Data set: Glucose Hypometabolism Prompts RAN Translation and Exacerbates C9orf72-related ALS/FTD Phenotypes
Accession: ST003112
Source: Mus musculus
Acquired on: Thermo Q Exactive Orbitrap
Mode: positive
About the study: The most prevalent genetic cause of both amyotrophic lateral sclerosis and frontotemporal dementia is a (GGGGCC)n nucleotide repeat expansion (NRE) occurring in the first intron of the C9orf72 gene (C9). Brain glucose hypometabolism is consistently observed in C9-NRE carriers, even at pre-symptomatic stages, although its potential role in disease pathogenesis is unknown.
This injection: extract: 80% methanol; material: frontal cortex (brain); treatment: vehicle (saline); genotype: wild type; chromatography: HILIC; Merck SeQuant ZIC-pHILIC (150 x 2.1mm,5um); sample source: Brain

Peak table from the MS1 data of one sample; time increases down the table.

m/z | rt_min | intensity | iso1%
536.163 | 10.72 | 7.4e4 | -
132.065 | 10.72 | 5.2e4 | -
82.048 | 10.72 | 4.9e4 | -
172.132 | 10.72 | 4.5e4 | -
205.060 | 10.72 | 4.5e4 | -
330.072 | 10.72 | 4.2e4 | -
107.047 | 10.72 | 4.1e4 | -
140.081 | 10.72 | 3.9e4 | -
185.114 | 10.72 | 3.4e4 | -
228.122 | 10.72 | 3.0e4 | -
452.215 | 10.74 | 2.7e5 | 22
88.039 | 10.74 | 1.8e5 | -
113.070 | 10.74 | 1.7e5 | -
350.100 | 10.74 | 1.3e5 | -
166.097 | 10.74 | 1.0e5 | -
370.170 | 10.74 | 9.3e4 | -
563.124 | 10.74 | 9.0e4 | -
200.102 | 10.74 | 8.9e4 | -
121.068 | 10.74 | 8.9e4 | -
260.134 | 10.74 | 5.2e4 | -
259.113 | 10.74 | 4.6e4 | -
122.027 | 10.74 | 4.4e4 | -
715.109 | 10.74 | 3.1e4 | -
163.053 | 10.76 | 1.8e5 | -
392.032 | 10.76 | 1.2e5 | -
504.023 | 10.76 | 1.1e5 | -
241.112 | 10.76 | 1.1e5 | -
360.148 | 10.76 | 1.0e5 | -
177.099 | 10.76 | 9.4e4 | -
356.155 | 10.76 | 9.3e4 | -
320.090 | 10.76 | 9.3e4 | -
270.147 | 10.76 | 7.8e4 | -
198.010 | 10.76 | 6.1e4 | -
133.082 | 10.76 | 5.5e4 | -
120.055 | 10.76 | 4.4e4 | -
349.116 | 10.78 | 3.2e5 | -
120.065 | 10.78 | 2.7e5 | -
194.048 | 10.78 | 1.5e5 | -
239.138 | 10.78 | 1.3e5 | -
210.112 | 10.78 | 1.2e5 | -
432.153 | 10.78 | 1.0e5 | -
141.065 | 10.78 | 9.0e4 | -
325.105 | 10.78 | 8.2e4 | -
186.184 | 10.78 | 7.6e4 | -
168.065 | 10.78 | 5.8e4 | -
204.086 | 10.78 | 4.9e4 | -
161.091 | 10.78 | 4.7e4 | -
164.073 | 10.78 | 2.7e4 | -
537.163 | 10.78 | 2.7e4 | -
424.194 | 10.80 | 1.7e5 | -
588.190 | 10.80 | 1.2e5 | -
399.129 | 10.80 | 1.0e5 | -
541.145 | 10.80 | 9.9e4 | -
374.065 | 10.80 | 9.7e4 | -
711.067 | 10.80 | 9.0e4 | -
220.063 | 10.80 | 7.6e4 | -
155.081 | 10.80 | 7.2e4 | -
391.051 | 10.80 | 6.0e4 | -
452.042 | 10.82 | 2.2e5 | 14
86.096 | 10.82 | 2.0e5 | -
98.983 | 10.82 | 1.4e5 | -
713.063 | 10.82 | 1.0e5 | -
451.046 | 10.82 | 6.4e4 | -
718.115 | 10.82 | 5.9e4 | -
137.058 | 10.82 | 3.3e4 | -
77.235 | 10.82 | 3.0e4 | -
395.159 | 10.84 | 3.6e5 | -
199.180 | 10.84 | 1.1e5 | -
878.194 | 10.84 | 1.1e5 | -
400.242 | 10.84 | 8.0e4 | -
139.050 | 10.84 | 7.4e4 | -
160.060 | 10.84 | 7.3e4 | -
755.096 | 10.84 | 3.2e4 | -
87.016 | 10.86 | 1.7e5 | -
97.027 | 10.86 | 1.2e5 | -
198.168 | 10.86 | 8.0e4 | -
530.020 | 10.86 | 7.7e4 | -
386.024 | 10.86 | 7.6e4 | -
112.112 | 10.86 | 6.8e4 | -
166.026 | 10.88 | 2.9e5 | -
218.113 | 10.88 | 2.5e5 | -
98.983 | 10.88 | 1.9e5 | -
717.112 | 10.88 | 1.9e5 | -
195.122 | 10.88 | 1.6e5 | -
140.010 | 10.88 | 1.6e5 | -
420.101 | 10.88 | 1.5e5 | -
125.107 | 10.88 | 6.6e4 | -
193.143 | 10.88 | 4.1e4 | -
263.048 | 10.90 | 3.8e5 | -
184.059 | 10.90 | 3.2e5 | -
184.089 | 10.90 | 2.2e5 | -
427.104 | 10.90 | 2.1e5 | -
396.163 | 10.90 | 3.3e4 | -
315.142 | 10.90 | 3.1e4 | -
553.117 | 10.92 | 1.8e5 | -
340.027 | 10.94 | 3.7e5 | -
86.096 | 10.94 | 1.7e5 | -
223.091 | 10.94 | 1.0e5 | -
339.107 | 10.94 | 1.0e5 | -
635.135 | 10.94 | 9.5e4 | -
155.117 | 10.94 | 7.1e4 | -
151.086 | 10.94 | 5.5e4 | -
139.086 | 10.94 | 5.4e4 | -
310.055 | 10.94 | 2.4e4 | -
109.076 | 10.94 | 2.3e4 | -
215.102 | 10.96 | 3.0e5 | -
172.169 | 10.96 | 6.7e4 | -
245.073 | 10.96 | 5.8e4 | -
152.081 | 10.96 | 5.2e4 | -
213.123 | 10.96 | 4.7e4 | -
143.048 | 10.96 | 2.7e4 | -
156.041 | 10.98 | 2.4e5 | -
336.138 | 10.98 | 1.9e5 | -
233.112 | 10.98 | 1.8e5 | -
198.075 | 10.98 | 1.3e5 | -
389.344 | 10.98 | 1.1e5 | -
677.133 | 10.98 | 1.0e5 | -
233.125 | 10.98 | 9.3e4 | -
262.150 | 10.98 | 7.8e4 | -
471.139 | 10.98 | 6.4e4 | -
128.081 | 10.98 | 5.1e4 | -
219.097 | 11.00 | 3.5e5 | -
175.082 | 11.00 | 3.5e5 | -
308.060 | 11.00 | 1.7e5 | -
162.021 | 11.00 | 1.3e5 | -
595.156 | 11.00 | 1.2e5 | -
186.184 | 11.00 | 6.4e4 | -
217.106 | 11.00 | 4.8e4 | -
164.091 | 11.00 | 2.6e4 | -
200.022 | 11.00 | 2.4e4 | -
133.076 | 11.00 | 2.3e4 | -
141.102 | 11.00 | 2.3e4 | -
290.079 | 11.02 | 3.6e5 | -
76.075 | 11.02 | 2.2e5 | -
305.100 | 11.02 | 9.2e4 | -
89.059 | 11.02 | 7.3e4 | -
146.165 | 11.02 | 6.2e4 | -
186.033 | 11.02 | 4.8e4 | -
303.176 | 11.02 | 4.1e4 | -
105.074 | 11.04 | 2.0e5 | -
76.021 | 11.04 | 1.5e5 | -
150.112 | 11.04 | 1.2e5 | -
366.143 | 11.04 | 1.2e5 | -
228.195 | 11.04 | 6.7e4 | -
228.231 | 11.04 | 5.1e4 | -
76.020 | 11.04 | 5.1e4 | -
302.133 | 11.04 | 5.0e4 | -
304.174 | 11.04 | 4.5e4 | -
207.158 | 11.04 | 2.4e4 | -
150.055 | 11.04 | 2.3e4 | -
204.994 | 11.04 | 2.2e4 | -
77.021 | 11.06 | 2.2e5 | -
142.032 | 11.06 | 8.9e4 | -
490.223 | 11.06 | 7.1e4 | -
76.039 | 11.06 | 6.2e4 | -
138.091 | 11.06 | 4.9e4 | -
153.076 | 11.06 | 4.6e4 | -
257.148 | 11.06 | 4.1e4 | -
412.112 | 11.06 | 2.4e4 | -
798.235 | 11.06 | 2.1e4 | -
162.021 | 11.08 | 1.9e5 | -
291.064 | 11.08 | 1.6e5 | -
245.058 | 11.08 | 1.5e5 | -
326.106 | 11.08 | 7.4e4 | -
270.099 | 11.08 | 7.0e4 | -
405.197 | 11.08 | 6.4e4 | -
653.124 | 11.08 | 5.0e4 | -
383.216 | 11.08 | 4.9e4 | -
225.071 | 11.08 | 4.4e4 | -
610.181 | 11.08 | 4.4e4 | -
126.091 | 11.08 | 4.2e4 | -
311.081 | 11.08 | 3.8e4 | -
157.133 | 11.08 | 2.9e4 | -
84.063 | 11.10 | 1.5e5 | -
184.096 | 11.10 | 1.2e5 | -
180.086 | 11.10 | 9.6e4 | -
386.066 | 11.10 | 8.4e4 | -
392.235 | 11.10 | 5.3e4 | -
173.128 | 11.10 | 5.1e4 | -
175.107 | 11.10 | 4.0e4 | -
335.062 | 11.12 | 9.6e4 | -
922.253 | 11.12 | 5.7e4 | -
513.137 | 11.14 | 1.8e5 | -
290.170 | 11.14 | 9.6e4 | -
659.136 | 11.14 | 9.6e4 | -
234.144 | 11.14 | 8.3e4 | -
261.155 | 11.14 | 7.5e4 | -
127.061 | 11.14 | 7.5e4 | -
206.151 | 11.14 | 6.0e4 | -
122.081 | 11.14 | 2.4e4 | -
247.093 | 11.16 | 2.4e5 | -
352.053 | 11.16 | 1.7e5 | -
175.071 | 11.16 | 1.7e5 | -
313.113 | 11.16 | 1.0e5 | -
384.148 | 11.16 | 9.0e4 | -
247.128 | 11.16 | 6.8e4 | -
289.161 | 11.16 | 6.4e4 | -
130.043 | 11.18 | 2.6e5 | -
435.126 | 11.18 | 1.0e5 | -
191.102 | 11.18 | 8.8e4 | -
